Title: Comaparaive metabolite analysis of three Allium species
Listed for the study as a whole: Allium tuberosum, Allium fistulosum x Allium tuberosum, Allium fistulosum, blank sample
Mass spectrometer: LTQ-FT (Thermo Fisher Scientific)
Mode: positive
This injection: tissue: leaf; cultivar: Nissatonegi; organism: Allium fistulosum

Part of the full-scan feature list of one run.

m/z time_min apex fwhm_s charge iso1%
274.972 8.39 3.4e4 67 - -
294.264 8.39 3.0e4 51 - -
195.088 8.39 2.5e4 16 - -
380.032 8.43 8.3e4 38 1 25
275.980 8.43 6.0e4 27 - -
271.001 8.43 4.5e4 58 - -
266.233 8.43 4.2e4 18 - -
405.022 8.43 2.4e4 16 - -
362.999 8.43 1.5e4 27 - -
322.969 8.46 3.0e4 25 - -
315.093 8.46 2.6e4 47 - -
603.258 8.46 2.4e4 36 - -
229.975 8.46 1.9e4 36 - -
643.923 8.46 1.8e4 16 - -
364.000 8.46 1.0e4 35 - -
249.207 8.49 3.6e4 13 - -
540.946 8.49 1.8e4 20 - -
275.980 8.52 5.3e4 7 - -
249.206 8.55 4.6e4 65 - -
810.432 8.55 2.3e4 35 - -
271.001 8.61 3.1e4 22 - -
391.284 8.64 2.5e4 247 - -
182.985 8.67 1.6e4 15 - -
612.207 8.67 1.2e4 62 - -
537.149 8.70 5.0e4 249 - -
266.233 8.70 4.4e4 7 - -
195.088 8.76 3.1e4 40 - -
390.111 8.76 1.2e4 55 - -
274.006 8.79 3.6e4 20 - -
304.248 8.82 1.2e4 53 - -
294.264 8.85 2.3e4 24 - -
324.207 8.85 1.3e4 80 - -
182.985 8.88 1.8e4 11 - -
540.946 8.88 1.3e4 39 - -
195.088 8.91 2.5e4 27 - -
224.012 9.00 2.6e4 9 - -
279.159 9.00 1.2e4 132 - -
407.138 9.00 1.1e4 39 - -
274.006 9.06 4.3e4 16 - -
397.042 9.06 1.3e4 37 - -
810.447 9.06 1.2e4 33 - -
266.232 9.09 5.2e4 35 - -
193.554 9.09 1.4e4 29 - -
249.206 9.12 4.1e4 20 - -
271.001 9.12 1.4e4 13 - -
182.985 9.19 1.6e4 52 - -
539.146 9.25 1.5e4 32 - -
556.172 9.25 1.5e4 81 - -
1146.751 9.25 1.1e4 101 - -
350.053 9.28 1.5e4 21 - -
349.045 9.31 3.0e4 41 - -
193.554 9.31 1.4e4 15 - -
332.119 9.34 1.8e4 41 - -
811.435 9.34 1.2e4 52 - -
232.980 9.37 1.7e4 44 - -
198.186 9.37 1.4e4 21 - -
308.019 9.37 1.4e4 125 - -
1120.725 9.37 1.1e4 32 - -
266.232 9.40 5.1e4 21 - -
224.012 9.40 2.9e4 24 - -
227.983 9.40 2.4e4 32 - -
470.356 9.40 1.3e4 52 - -
274.006 9.44 6.1e4 38 - -
268.061 9.44 1.5e4 56 - -
294.264 9.50 2.1e4 57 - -
195.088 9.53 2.8e4 26 - -
297.014 9.53 1.2e4 28 - -
818.411 9.56 1.1e4 52 - -
555.174 9.59 1.6e4 65 - -
630.190 9.59 9.7e3 67 - -
249.206 9.62 3.4e4 13 - -
193.554 9.62 1.0e4 11 - -
227.983 9.66 1.6e4 37 - -
249.206 9.72 3.9e4 42 - -
266.232 9.72 3.6e4 10 - -
377.041 9.75 2.2e4 73 - -
304.248 9.78 1.4e4 26 - -
250.990 9.81 4.2e4 32 - -
195.088 9.84 2.9e4 23 - -
178.053 9.84 2.0e4 9 - -
236.184 9.84 1.9e4 22 - -
287.221 9.84 9.6e3 18 - -
297.014 9.87 1.3e4 22 - -
178.053 9.90 7.6e4 5 - -
227.975 9.90 1.5e4 26 - -
228.991 9.90 1.2e4 20 - -
266.232 9.93 4.7e4 35 - -
317.997 9.96 1.7e4 13 - -
274.972 9.96 1.1e4 60 - -
811.435 9.96 9.7e3 29 - -
178.054 9.99 3.3e4 9 - -
319.004 9.99 2.2e4 11 - -
182.985 9.99 1.6e4 23 - -
195.088 10.02 3.0e4 33 - -
207.159 10.02 1.1e4 52 - -
1495.654 10.05 1.2e4 25 - -
250.991 10.08 4.0e4 23 - -
613.164 10.17 1.2e4 41 - -
274.006 10.20 5.8e4 29 - -
810.432 10.20 2.2e4 44 - -
656.225 10.23 1.2e4 28 - -
224.012 10.30 2.9e4 54 - -
350.053 10.30 1.1e4 15 - -
469.353 10.33 3.7e4 148 1 38
349.045 10.33 2.3e4 30 - -
224.186 10.36 1.6e4 67 - -
250.991 10.39 4.1e4 17 - -
236.184 10.39 1.8e4 34 - -
1495.674 10.39 1.4e4 9 - -
332.119 10.43 1.5e4 39 - -
249.206 10.46 3.3e4 8 - -
304.248 10.46 1.0e4 19 - -
256.139 10.52 1.8e4 9 - -
195.088 10.55 2.7e4 15 - -
250.991 10.58 3.8e4 17 - -
610.294 10.58 1.4e4 26 - -
232.980 10.68 2.3e4 63 - -
274.006 10.71 7.2e4 26 1 9
267.236 10.71 1.0e4 45 - -
312.129 10.74 1.6e4 9 - -
227.983 10.77 2.3e4 40 - -
279.159 10.77 1.1e4 83 - -
250.991 10.80 3.9e4 13 - -
274.006 10.83 6.8e4 17 1 12
195.088 10.83 2.8e4 26 - -
294.264 10.83 1.9e4 105 - -
182.985 10.83 1.7e4 66 - -
1495.669 10.86 1.1e4 21 - -
810.447 10.90 1.2e4 94 - -
278.985 10.93 2.1e4 76 - -
227.975 10.93 9.7e3 68 - -
227.983 10.96 2.1e4 17 - -
304.248 10.96 9.7e3 47 - -
274.006 11.02 7.4e4 31 - -
266.232 11.05 4.0e4 51 - -
1147.758 11.05 9.9e3 15 - -
250.991 11.08 4.2e4 70 - -
1119.723 11.08 2.6e4 300 - -
332.134 11.11 2.6e4 11 - -
224.012 11.15 2.9e4 40 - -
224.186 11.15 1.7e4 43 - -
198.185 11.15 1.1e4 8 - -
228.991 11.27 1.5e4 19 - -
482.153 11.27 1.2e4 57 - -
224.012 11.31 2.8e4 15 - -
287.222 11.31 1.2e4 29 - -
226.128 11.34 1.3e4 6 - -
193.554 11.41 5.6e4 13 - -
315.093 11.41 1.4e4 46 - -
470.357 11.41 1.3e4 47 - -
350.053 11.44 3.6e4 15 - -
604.129 11.44 3.1e4 11 - -
209.102 11.44 1.6e4 7 - -
381.035 11.44 1.4e4 19 - -
612.166 11.44 1.0e4 25 - -
340.109 11.47 7.1e4 9 - -
277.088 11.47 6.4e4 11 - -
444.156 11.47 5.4e4 7 - -
548.204 11.47 5.1e4 7 - -
678.202 11.47 4.5e4 9 - -
308.019 11.47 4.4e4 13 - -
249.206 11.47 3.6e4 15 - -
226.128 11.47 3.4e4 11 - -
516.113 11.47 3.0e4 11 - -
309.027 11.47 2.5e4 11 - -
517.121 11.47 2.2e4 7 - -
400.048 11.47 2.1e4 13 - -
454.040 11.47 1.6e4 13 - -
256.575 11.47 1.4e4 7 - -
428.061 11.47 1.1e4 9 - -
195.088 11.50 2.6e4 71 - -
810.432 11.50 2.1e4 11 - -
1146.752 11.50 1.6e4 19 1 101
1120.728 11.50 1.1e4 35 - -
274.006 11.53 5.5e4 6 - -
224.012 11.53 2.4e4 12 - -
198.185 11.53 1.6e4 53 - -
354.024 11.53 1.2e4 10 - -
539.146 11.56 1.0e4 36 - -
182.985 11.60 1.7e4 19 - -
224.186 11.63 1.5e4 49 - -
297.014 11.69 1.4e4 126 - -
389.111 11.72 1.8e4 67 - -
236.184 11.72 1.8e4 22 - -
272.011 11.72 9.8e3 29 - -
249.206 11.75 3.9e4 11 - -
278.985 11.75 2.9e4 23 - -
666.243 11.75 1.1e4 28 - -
274.007 11.81 8.0e4 7 - -
540.611 11.81 2.1e4 42 3 78
266.233 11.84 2.7e4 7 - -
232.980 11.84 2.3e4 19 - -
182.081 11.91 3.8e4 11 - -
223.107 11.91 2.1e4 11 - -
268.061 11.91 1.7e4 30 - -
182.082 11.97 5.2e4 9 - -
232.980 11.97 1.9e4 9 - -
182.985 11.97 1.6e4 13 - -
266.232 12.00 4.2e4 56 - -
208.064 12.03 7.7e4 7 - -
223.108 12.03 3.9e4 12 - -
182.081 12.05 5.1e4 14 - -
538.147 12.05 1.1e4 35 - -
223.108 12.08 3.4e4 10 - -
274.004 12.08 1.5e4 16 - -
249.206 12.11 2.9e4 36 - -
227.983 12.11 2.9e4 50 - -
142.097 12.11 1.3e4 25 - -
1495.662 12.11 1.3e4 25 - -
173.128 12.14 4.9e4 7 - -
1146.750 12.20 1.1e4 27 - -
811.435 12.20 1.0e4 88 - -
1103.698 12.23 1.0e4 62 - -
249.206 12.26 2.9e4 13 - -
232.980 12.26 2.3e4 24 - -
173.128 12.33 7.4e4 7 - -
182.081 12.36 5.3e4 7 - -
380.300 12.39 2.1e4 8 - -
268.061 12.39 1.7e4 16 - -
198.185 12.39 1.6e4 36 - -
629.192 12.39 1.4e4 60 - -
1495.665 12.44 1.7e4 16 - -
610.293 12.44 1.3e4 33 - -
142.097 12.44 1.2e4 14 - -
224.012 12.46 4.4e4 64 - -
664.228 12.46 1.3e4 13 - -
810.949 12.46 9.8e3 17 - -
376.042 12.49 1.3e4 17 - -
470.357 12.49 1.1e4 20 - -
249.206 12.53 3.2e4 20 - -
480.156 12.53 3.1e4 134 - -
227.983 12.53 2.7e4 25 - -
224.185 12.53 1.6e4 23 - -
666.244 12.56 7.2e4 8 - -
649.217 12.56 6.4e4 8 - -
464.129 12.56 1.1e4 40 - -
236.164 12.59 1.4e4 169 - -
812.419 12.59 1.1e4 25 - -
540.946 12.63 1.9e4 15 - -
315.093 12.63 1.4e4 15 - -
250.990 12.66 2.6e4 22 - -
810.891 12.66 1.4e4 7 - -
195.087 12.69 2.7e4 25 - -
610.210 12.69 1.0e4 66 - -
224.012 12.72 5.2e4 15 - -
610.293 12.72 1.6e4 17 - -
275.010 12.75 1.4e4 62 - -
380.300 12.78 3.1e4 11 - -
378.026 12.78 1.2e4 64 - -
173.129 12.81 6.1e4 9 - -
912.352 12.81 3.5e4 7 - -
810.875 12.81 3.4e4 278 - -
272.011 12.84 1.4e4 64 - -
406.137 12.97 1.0e4 27 - -
297.014 13.01 1.2e4 23 - -
266.232 13.04 4.0e4 45 - -
249.206 13.04 2.8e4 21 - -
1495.669 13.04 1.5e4 12 - -
371.145 13.04 1.4e4 17 - -
265.085 13.07 5.8e4 10 - -
796.270 13.07 5.3e4 39 1 34
250.991 13.07 2.1e4 69 - -
779.243 13.07 1.9e4 33 - -
629.192 13.07 1.3e4 109 - -
798.286 13.10 5.5e4 10 - -
781.259 13.10 5.1e4 14 1 37
265.085 13.10 4.5e4 6 - -
227.983 13.10 3.0e4 56 - -
179.037 13.10 2.3e4 12 - -
282.154 13.10 1.9e4 14 - -
481.157 13.10 1.1e4 25 - -
241.074 13.10 1.1e4 13 - -
337.088 13.17 2.1e4 10 - -
224.012 13.20 3.9e4 10 - -
319.988 13.20 3.7e4 10 - -
556.172 13.20 1.2e4 8 - -
315.009 13.23 3.3e4 17 - -
249.206 13.23 3.0e4 53 - -
318.980 13.23 2.8e4 19 - -
179.037 13.23 2.6e4 12 - -
538.147 13.23 1.4e4 29 - -
142.097 13.26 1.7e4 35 - -
312.165 13.30 2.1e4 8 - -
278.985 13.33 1.3e4 29 - -
268.061 13.36 1.8e4 37 - -
232.980 13.36 1.8e4 72 - -
224.012 13.39 5.0e4 24 - -
508.188 13.39 1.4e4 20 - -
182.985 13.43 1.1e4 21 - -
389.111 13.46 1.4e4 69 - -
306.999 13.49 3.1e4 39 - -
298.149 13.49 2.2e4 8 - -
294.264 13.53 2.3e4 98 - -
266.233 13.59 3.6e4 14 - -
656.224 13.59 1.5e4 31 - -
812.418 13.59 1.2e4 84 - -
282.154 13.63 6.3e4 10 - -
286.139 13.66 1.8e4 16 - -
306.999 13.69 3.1e4 31 - -
1103.700 13.69 1.2e4 33 - -
199.988 13.69 1.1e4 43 - -
265.128 13.72 2.7e4 8 - -
142.097 13.72 2.1e4 30 - -
364.045 13.72 1.7e4 8 - -
182.985 13.76 1.3e4 12 - -
232.980 13.79 1.6e4 49 - -
274.001 13.79 1.3e4 160 - -
224.012 13.82 5.2e4 28 - -
195.088 13.82 2.5e4 49 - -
1146.749 13.82 1.6e4 45 - -
270.154 13.89 4.2e4 10 - -
142.097 13.95 2.8e4 14 - -
556.172 14.02 1.4e4 15 - -
224.012 14.05 5.8e4 19 - -
227.983 14.05 3.7e4 61 - -
142.097 14.05 2.4e4 13 - -
308.269 14.05 1.2e4 104 - -
199.988 14.11 1.1e4 17 - -
198.185 14.14 1.3e4 77 - -
811.435 14.14 1.3e4 76 - -
224.012 14.20 5.7e4 8 - -
250.990 14.20 1.5e4 37 - -
195.088 14.24 2.5e4 17 - -
236.164 14.24 1.7e4 21 - -
272.011 14.24 1.4e4 86 - -
419.190 14.24 1.2e4 13 - -
481.156 14.24 1.0e4 13 - -
278.985 14.27 9.9e3 10 - -
199.988 14.33 1.0e4 32 - -
235.183 14.36 1.4e4 17 - -
818.913 14.36 1.3e4 17 - -
344.083 14.39 3.2e4 13 - -
376.032 14.39 1.0e4 84 - -
142.097 14.42 2.7e4 24 - -
224.012 14.46 6.2e4 28 - -
394.122 14.46 2.8e4 20 - -
306.999 14.48 4.6e4 36 - -
241.074 14.48 1.6e4 26 - -
266.232 14.52 3.8e4 19 - -
315.093 14.52 1.3e4 15 - -
395.136 14.52 1.3e4 15 - -
810.431 14.61 2.8e4 13 - -
558.584 14.61 1.3e4 17 - -
198.185 14.64 1.3e4 26 - -
810.447 14.64 1.1e4 50 - -
275.010 14.67 1.2e4 9 - -
224.012 14.70 5.9e4 22 - -
470.356 14.70 1.3e4 22 - -
612.164 14.70 9.4e3 8 - -
266.233 14.73 4.1e4 11 - -
227.983 14.73 3.2e4 18 - -
698.249 14.73 3.1e4 11 - -
380.032 14.77 7.7e4 104 - -
224.012 14.83 4.1e4 16 - -
142.097 14.86 3.5e4 26 - -
628.221 14.86 2.4e4 14 - -
223.533 14.86 1.8e4 9 - -
166.087 14.88 5.5e4 7 - -
610.211 14.88 1.3e4 21 - -
609.290 15.03 5.6e4 172 - -
195.088 15.03 2.4e4 42 - -
224.186 15.03 2.3e4 33 - -
224.012 15.06 7.1e4 8 - -
249.206 15.06 2.8e4 11 - -
306.999 15.09 5.8e4 16 - -
227.983 15.09 2.9e4 15 - -
267.236 15.09 1.0e4 19 - -
935.264 15.13 6.9e4 8 - -
642.222 15.13 3.4e4 12 - -
684.233 15.13 2.0e4 21 - -
470.357 15.13 1.1e4 17 - -
142.097 15.16 2.9e4 40 - -
250.990 15.16 1.3e4 19 - -
224.012 15.19 6.8e4 26 - -
698.249 15.19 5.0e4 10 - -
296.170 15.19 4.8e4 12 - -
249.206 15.19 3.0e4 15 - -
198.185 15.19 1.1e4 17 - -
294.264 15.26 1.9e4 55 - -
811.376 15.26 1.8e4 13 - -
396.089 15.26 1.7e4 17 - -
610.293 15.26 1.7e4 43 - -
232.980 15.29 9.5e3 36 - -
306.999 15.32 6.8e4 18 - -
266.232 15.32 4.8e4 39 - -
558.585 15.38 1.6e4 17 - -
1103.697 15.38 1.2e4 23 - -
272.011 15.38 9.8e3 20 - -
203.139 15.44 3.0e4 5 - -
480.157 15.46 2.9e4 168 - -
558.919 15.46 1.1e4 25 - -
540.946 15.49 2.6e4 53 - -
1120.726 15.49 1.1e4 26 - -
227.983 15.52 2.5e4 7 - -
199.988 15.52 1.0e4 25 - -
266.232 15.55 4.0e4 21 - -
249.206 15.55 3.3e4 45 - -
656.225 15.58 9.7e3 25 - -
812.417 15.61 1.4e4 68 - -
267.236 15.64 1.3e4 34 - -
